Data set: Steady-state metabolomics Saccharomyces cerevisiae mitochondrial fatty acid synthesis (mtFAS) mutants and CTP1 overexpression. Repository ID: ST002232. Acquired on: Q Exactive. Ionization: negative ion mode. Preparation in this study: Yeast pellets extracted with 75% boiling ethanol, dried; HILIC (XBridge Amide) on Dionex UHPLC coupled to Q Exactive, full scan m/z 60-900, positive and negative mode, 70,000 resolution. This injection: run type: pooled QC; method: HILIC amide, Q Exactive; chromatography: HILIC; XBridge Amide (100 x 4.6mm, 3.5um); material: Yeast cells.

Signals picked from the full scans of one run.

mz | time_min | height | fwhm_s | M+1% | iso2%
175.042 | 11.23 | 1.4e6 | 2 | - | -
231.956 | 11.24 | 5.8e6 | 16 | - | -
247.971 | 11.24 | 3.0e6 | 29 | 8 | -
134.035 | 11.24 | 2.1e6 | 2 | - | -
133.038 | 11.25 | 1.2e6 | 18 | - | -
133.028 | 11.25 | 1.2e6 | 18 | - | -
158.010 | 11.26 | 5.7e6 | 16 | - | -
113.036 | 11.26 | 5.5e6 | 6 | - | -
106.041 | 11.27 | 2.8e6 | 1 | - | -
275.961 | 11.27 | 2.7e6 | 13 | - | -
157.026 | 11.28 | 1.9e6 | 15 | - | -
134.035 | 11.28 | 2.4e6 | 19 | - | -
346.967 | 11.28 | 1.5e6 | 13 | - | -
168.971 | 11.29 | 3.2e6 | 13 | - | -
131.047 | 11.30 | 7.9e6 | 4 | - | -
272.967 | 11.31 | 1.5e6 | 13 | - | -
175.042 | 11.32 | 1.6e6 | 12 | - | -
373.061 | 11.32 | 1.2e6 | 11 | - | -
132.026 | 11.33 | 2.8e6 | 6 | - | -
389.133 | 11.35 | 1.5e6 | 9 | - | -
249.967 | 11.35 | 1.1e6 | 31 | - | -
316.117 | 11.36 | 3.1e6 | 10 | - | -
106.041 | 11.37 | 1.7e6 | 2 | - | -
299.101 | 11.37 | 1.3e6 | 11 | - | -
302.101 | 11.39 | 4.6e6 | 11 | - | -
243.083 | 11.39 | 1.2e6 | 11 | - | -
134.035 | 11.42 | 1.6e6 | 2 | - | -
389.035 | 11.43 | 2.0e6 | 7 | 12 | -
106.041 | 11.45 | 2.3e6 | 2 | - | -
346.029 | 11.45 | 1.9e6 | 6 | 10 | -
134.895 | 11.47 | 2.7e6 | 3 | - | -
308.099 | 11.47 | 2.1e6 | 12 | - | -
303.024 | 11.47 | 1.2e6 | 4 | 10 | -
133.018 | 11.47 | 1.1e6 | 3 | 6 | 13
102.057 | 11.49 | 1.5e6 | 1 | - | -
106.041 | 11.49 | 2.0e6 | 2 | 5 | -
113.036 | 11.51 | 3.3e6 | 6 | - | -
179.056 | 11.52 | 1.1e6 | 10 | - | -
88.041 | 11.53 | 5.4e6 | 3 | - | -
274.045 | 11.53 | 1.5e6 | 4 | 8 | 9
